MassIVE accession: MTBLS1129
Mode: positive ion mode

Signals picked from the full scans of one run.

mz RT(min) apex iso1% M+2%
241.999 2.81 3.0e3 - -
220.023 2.82 3.7e3 - -
236.073 2.82 3.4e3 - -
578.644 2.82 3.2e3 62 -
557.298 2.82 4.1e3 92 -
578.302 2.82 3.4e3 88 -
231.910 2.83 5.7e3 - -
459.280 2.84 1.6e4 24 -
497.235 2.84 8.1e3 28 12
231.907 2.84 5.9e3 - -
255.945 2.84 2.5e4 - -
257.979 2.86 9.7e3 - -
594.613 2.87 1.1e4 90 -
578.252 2.87 4.6e3 77 -
434.193 2.87 4.1e3 - -
274.965 2.87 4.0e3 - -
847.896 2.87 3.9e3 93 -
433.940 2.87 4.3e3 - -
393.953 2.87 3.3e3 - -
578.582 2.87 3.1e3 75 -
393.201 2.88 1.8e4 44 -
393.452 2.88 1.7e4 - -
520.803 2.89 2.3e4 51 -
523.932 2.89 1.1e4 88 -
416.229 2.89 4.2e3 - -
516.309 2.89 3.6e3 - -
271.916 2.89 3.5e3 - -
637.868 2.90 5.1e3 72 -
475.324 2.90 3.4e3 - -
503.305 2.91 6.7e3 22 -
692.374 2.91 3.4e3 74 -
541.261 2.91 3.8e3 - -
239.966 2.92 1.1e4 - -
572.813 2.92 5.7e3 46 -
230.889 2.92 3.1e3 - -
272.936 2.94 1.0e4 - -
129.979 2.94 3.4e3 - -
532.620 2.94 3.3e3 78 -
282.907 2.94 4.3e3 - -
610.845 2.95 2.4e4 69 -
514.804 2.95 2.2e4 57 -
515.302 2.95 1.2e4 - -
621.836 2.95 9.3e3 62 -
661.318 2.95 5.7e3 66 -
629.821 2.95 3.6e3 81 -
343.540 2.95 3.2e3 67 -
441.271 2.95 9.8e3 - -
412.888 2.95 7.2e3 56 -
618.828 2.95 6.6e3 60 -
448.210 2.95 3.9e3 78 -
236.073 2.96 3.1e3 - -
272.933 2.96 1.1e4 - -
118.122 2.96 7.1e3 - -
578.558 2.96 3.0e3 - -
569.313 2.97 1.7e4 25 -
274.965 2.97 3.9e3 - -
547.329 2.97 3.3e3 27 -
123.040 2.98 1.5e4 - -
612.334 2.99 9.9e3 29 -
459.230 2.99 3.4e3 61 -
459.480 3.00 3.1e3 - -
145.003 3.00 3.2e3 - -
183.185 3.00 3.1e3 - -
274.965 3.01 3.9e3 - -
176.554 3.01 3.9e3 - -
88.954 3.02 2.4e4 - -
231.910 3.02 7.4e3 - -
88.022 3.02 5.9e3 - -
100.111 3.02 3.9e3 - -
167.013 3.02 2.1e4 - -
272.936 3.02 1.1e4 - -
620.826 3.02 7.5e3 65 -
167.549 3.02 4.0e3 - -
266.214 3.02 3.7e3 - -
608.384 3.03 1.9e4 27 -
783.854 3.03 1.5e4 80 -
535.556 3.03 6.0e3 85 -
613.341 3.04 6.9e3 - -
282.903 3.05 4.5e3 - -
540.040 3.06 5.6e3 - -
539.792 3.07 4.8e3 87 -
652.410 3.09 8.5e3 35 -
657.366 3.09 3.6e3 - -
274.968 3.09 3.4e3 - -
326.065 3.10 3.3e3 - -
726.339 3.12 6.8e3 75 -
696.431 3.14 4.7e3 31 -
273.166 3.14 1.9e4 13 -
713.424 3.15 8.2e3 - -
279.092 3.15 7.8e3 - -
713.688 3.15 5.0e3 131 -
357.215 3.15 3.5e3 39 -
889.981 3.15 3.3e3 - -
229.139 3.15 1.0e4 16 -
173.080 3.15 4.1e3 - -
229.142 3.16 1.1e4 14 -
217.107 3.16 7.3e3 - -
260.185 3.16 3.7e3 - -
460.254 3.17 3.9e3 - -
521.021 3.17 3.4e3 31 -
241.105 3.18 1.9e4 - -
533.450 3.19 3.0e3 - -
239.966 3.19 1.2e4 - -
272.933 3.19 1.1e4 - -
282.903 3.21 4.4e3 - -
199.188 3.21 4.3e3 - -
188.068 3.21 3.2e3 - -
231.907 3.21 6.3e3 - -
274.965 3.21 3.8e3 - -
271.114 3.22 4.9e3 - -
938.484 3.22 3.4e3 - -
704.118 3.23 1.1e4 52 -
703.867 3.23 6.9e3 119 -
156.041 3.23 5.1e3 - -
90.526 3.23 5.0e3 - -
791.420 3.24 2.3e4 49 -
633.741 3.24 1.2e4 - -
800.907 3.24 3.9e3 90 -
641.132 3.24 3.7e3 - -
633.340 3.24 1.9e4 - -
633.540 3.24 1.6e4 - -
791.169 3.24 1.3e4 152 -
633.139 3.24 1.1e4 22 -
633.942 3.24 5.8e3 - -
640.929 3.24 4.5e3 - -
801.158 3.25 3.3e3 - -
641.327 3.25 4.4e3 42 -
339.046 3.26 1.6e4 18 10
450.040 3.26 1.1e4 17 10
215.049 3.26 9.9e3 - -
472.020 3.26 5.2e3 - -
367.041 3.26 3.8e3 - -
622.345 3.26 7.4e3 75 -
259.203 3.27 1.2e4 15 -
406.048 3.28 4.0e3 - -
737.704 3.28 8.9e3 113 -
553.780 3.29 1.5e4 35 -
553.532 3.29 1.4e4 85 -
272.933 3.29 1.0e4 - -
203.063 3.30 9.0e3 - -
299.109 3.31 2.2e4 14 -
732.389 3.31 7.9e3 - -
732.138 3.31 5.2e3 110 -
315.078 3.31 3.9e3 - -
285.131 3.32 1.3e4 12 -
976.447 3.32 5.9e3 30 -
656.836 3.32 3.6e3 - -
733.090 3.32 3.4e3 - -
830.597 3.32 5.1e3 - -
976.779 3.32 4.8e3 - -
732.838 3.32 3.8e3 50 -
656.583 3.32 3.6e3 44 -
977.114 3.32 3.6e3 - -
185.115 3.33 1.5e4 - -
849.763 3.33 6.5e3 - -
651.363 3.33 6.0e3 - -
247.083 3.33 4.1e3 - -
779.700 3.33 3.9e3 - -
758.569 3.33 3.8e3 - -
369.146 3.33 3.7e3 - -
939.850 3.33 2.1e4 - -
940.073 3.33 1.9e4 - -
944.068 3.33 5.0e3 - -
849.963 3.33 5.0e3 - -
714.730 3.33 4.5e3 - -
766.933 3.33 4.4e3 - -
944.179 3.33 4.2e3 - -
604.694 3.33 4.0e3 - -
857.465 3.33 3.9e3 - -
943.957 3.33 3.6e3 108 -
713.834 3.33 3.5e3 97 -
274.965 3.33 3.4e3 - -
850.166 3.33 3.3e3 - -
846.271 3.34 2.6e4 - -
650.977 3.34 2.4e4 - -
651.132 3.34 1.8e4 - -
769.614 3.34 1.5e4 - -
939.629 3.34 1.1e4 194 -
651.289 3.34 9.1e3 - -
940.412 3.34 6.4e3 - -
846.568 3.34 6.0e3 - -
939.517 3.34 5.2e3 68 -
848.264 3.34 4.0e3 - -
664.678 3.34 3.0e3 - -
651.058 3.34 2.3e4 - -
940.185 3.34 1.4e4 - -
651.214 3.34 1.3e4 - -
849.860 3.34 5.7e3 - -
712.082 3.34 4.6e3 - -
779.796 3.34 3.3e3 - -
713.954 3.34 3.3e3 - -
939.739 3.35 1.8e4 - -
771.153 3.35 3.6e3 - -
944.403 3.35 3.6e3 - -
240.150 3.35 1.6e4 16 -
160.087 3.36 6.7e3 - -
850.063 3.36 3.7e3 - -
322.033 3.36 3.0e3 - -
260.067 3.36 1.4e4 - -
338.011 3.36 1.3e4 17 -
276.341 3.36 1.2e4 - -
176.026 3.36 1.0e4 - -
190.098 3.36 9.2e3 12 -
254.347 3.36 8.7e3 - -
185.026 3.36 8.2e3 - -
156.012 3.36 7.4e3 - -
399.559 3.36 7.1e3 45 -
298.024 3.36 5.4e3 - -
147.079 3.36 5.0e3 - -
703.271 3.36 4.8e3 131 -
355.000 3.36 4.5e3 - -
703.943 3.36 4.4e3 - -
188.080 3.36 3.8e3 - -
690.619 3.36 3.6e3 99 -
108.044 3.36 3.3e3 - -
292.013 3.37 1.8e4 12 11
792.056 3.37 4.6e3 132 -
168.035 3.37 3.2e3 - -
545.057 3.37 3.2e3 - -
947.737 3.37 3.0e3 164 -
594.548 3.37 1.2e4 - -
594.295 3.37 8.2e3 104 -
942.394 3.37 7.1e3 72 -
355.005 3.37 4.7e3 - -
998.814 3.37 4.0e3 - -
595.049 3.37 3.8e3 - -
257.138 3.38 3.6e3 - -
998.690 3.39 5.3e3 - -
726.916 3.39 4.2e3 50 -
757.405 3.39 3.3e3 68 -
830.359 3.39 1.5e4 - -
991.313 3.40 2.1e4 - -
830.455 3.40 1.4e4 - -
922.508 3.40 1.2e4 - -
922.393 3.40 1.0e4 95 -
830.759 3.40 7.3e3 - -
692.134 3.40 7.1e3 - -
922.840 3.40 6.9e3 - -
991.250 3.41 1.9e4 - -
991.441 3.41 1.6e4 - -
830.560 3.41 1.3e4 - -
922.619 3.41 1.2e4 - -
933.355 3.41 5.0e3 - -
922.952 3.41 4.9e3 - -
692.382 3.41 4.3e3 - -
834.953 3.41 3.2e3 - -
933.122 3.41 1.6e4 - -
881.228 3.41 1.0e4 - -
881.337 3.41 1.0e4 - -
991.566 3.41 9.3e3 24 20
881.116 3.41 7.5e3 92 -
692.306 3.41 4.9e3 - -
991.197 3.42 1.9e4 - -
933.238 3.42 9.1e3 - -
744.677 3.42 3.2e3 - -
203.063 3.43 9.4e3 - -
991.698 3.43 4.8e3 - -
614.580 3.43 3.5e3 - -
185.022 3.43 8.0e3 - -
760.577 3.44 3.7e3 - -
236.999 3.44 3.4e3 - -
414.203 3.44 3.3e3 53 -
231.907 3.44 6.3e3 - -
789.450 3.44 6.1e3 - -
637.866 3.45 1.3e4 77 -
533.341 3.45 3.2e3 55 -
272.936 3.45 9.7e3 - -
274.968 3.46 3.2e3 - -
752.903 3.46 3.0e3 80 -
219.896 3.47 3.0e3 - -
835.154 3.47 8.8e3 - -
904.414 3.47 6.6e3 - -
775.716 3.47 5.5e3 - -
156.041 3.47 5.3e3 - -
555.353 3.47 3.8e3 58 -
834.919 3.48 1.1e4 - -
723.932 3.48 9.4e3 - -
835.226 3.48 6.3e3 - -
678.627 3.48 4.6e3 - -
724.071 3.48 4.0e3 - -
986.627 3.48 3.9e3 - -
834.999 3.48 1.1e4 - -
775.573 3.48 1.1e4 - -
304.248 3.48 9.9e3 20 -
723.801 3.48 9.3e3 - -
302.078 3.48 6.3e3 - -
904.575 3.48 6.3e3 - -
229.139 3.48 4.4e3 - -
678.816 3.48 3.0e3 - -
380.022 3.49 1.5e4 19 -
188.026 3.49 1.3e4 19 -
775.428 3.49 1.2e4 - -
334.024 3.49 8.6e3 17 -
176.517 3.49 8.0e3 - -
340.034 3.49 6.9e3 - -
197.030 3.49 5.4e3 - -
397.011 3.49 4.7e3 - -
835.077 3.49 9.0e3 - -
229.143 3.49 4.7e3 - -
167.512 3.49 4.3e3 - -
364.045 3.49 3.2e3 - -
758.381 3.50 3.0e3 107 -
331.209 3.50 9.0e3 - -
98.984 3.50 5.3e3 - -
577.365 3.50 4.3e3 60 -
183.079 3.51 3.7e3 - -
100.113 3.52 6.5e3 - -
167.013 3.52 2.0e4 - -
239.969 3.52 1.1e4 - -
282.903 3.52 4.1e3 - -
759.567 3.52 3.0e3 - -
599.378 3.53 5.5e3 58 -
282.907 3.53 3.9e3 - -
171.149 3.54 1.6e4 9 -
882.890 3.54 5.1e3 96 -
620.255 3.54 3.3e3 53 -
601.579 3.54 3.0e3 - -
712.051 3.55 2.5e4 116 -
239.966 3.55 1.2e4 - -
621.393 3.55 5.7e3 68 -
847.963 3.56 3.6e3 66 -
678.575 3.56 3.6e3 - -
678.774 3.56 3.6e3 - -
648.766 3.56 3.0e3 59 -
643.404 3.57 6.0e3 63 -
695.881 3.60 1.5e4 75 -
665.420 3.60 7.0e3 51 -
706.869 3.60 6.8e3 76 -
219.899 3.60 3.2e3 - -
432.348 3.60 3.1e3 - -
714.854 3.61 6.2e3 83 -
236.168 3.61 6.0e3 - -
476.905 3.61 5.8e3 97 -
613.339 3.61 4.8e3 67 -
825.445 3.61 3.2e3 55 -
149.060 3.62 1.6e4 11 -
257.979 3.62 7.2e3 - -
687.431 3.62 6.5e3 69 -
295.050 3.62 5.6e3 - -
236.999 3.62 3.4e3 - -
217.104 3.63 7.7e3 - -
199.131 3.63 5.2e3 - -
371.265 3.63 4.4e3 49 -
646.573 3.63 5.9e3 49 -
646.323 3.63 4.6e3 111 -
709.443 3.64 6.7e3 39 -
272.936 3.64 9.6e3 - -
478.975 3.64 4.0e3 68 -
312.152 3.64 3.8e3 - -
234.203 3.65 3.8e3 - -
274.965 3.65 3.6e3 - -
768.753 3.65 3.0e3 - -
921.902 3.65 4.6e3 - -
922.106 3.65 4.1e3 - -
921.701 3.65 3.5e3 - -
703.573 3.66 8.0e3 40 -
731.459 3.66 6.0e3 72 -
768.420 3.66 5.5e3 - -
493.648 3.66 4.8e3 73 -
82.014 3.66 4.3e3 - -
922.097 3.66 4.1e3 - -
922.301 3.66 3.3e3 - -
126.989 3.66 4.4e3 - -
768.251 3.66 4.2e3 108 -
61.008 3.67 4.1e3 - -
256.954 3.67 3.8e3 - -
753.469 3.68 5.3e3 84 -
508.324 3.68 5.3e3 82 -
733.377 3.68 4.0e3 78 -
737.398 3.68 3.5e3 - -
761.584 3.68 3.1e3 - -
753.479 3.68 5.3e3 83 -
474.603 3.68 3.6e3 86 -
730.371 3.68 3.1e3 74 -
712.397 3.69 1.2e4 - -
487.250 3.69 4.5e3 94 -
282.903 3.69 4.3e3 - -
722.386 3.69 3.6e3 87 -
342.080 3.69 3.5e3 - -
272.933 3.69 1.0e4 - -
523.001 3.69 5.8e3 81 -
416.350 3.70 1.4e4 27 -
775.482 3.70 6.1e3 59 -
282.907 3.71 4.1e3 - -
537.677 3.72 6.1e3 85 -
797.495 3.72 4.9e3 77 -
761.593 3.72 3.4e3 - -
819.993 3.73 3.5e3 - -
552.353 3.73 5.8e3 92 -
218.151 3.73 4.9e3 - -
819.510 3.73 3.8e3 - -
165.046 3.74 4.6e3 - -
171.993 3.74 3.8e3 - -
841.520 3.75 3.8e3 57 -
567.029 3.75 5.9e3 87 -
319.087 3.75 3.2e3 - -
326.084 3.76 9.0e3 - -
264.121 3.76 5.7e3 - -
841.529 3.76 3.4e3 63 -
581.704 3.76 5.4e3 80 -
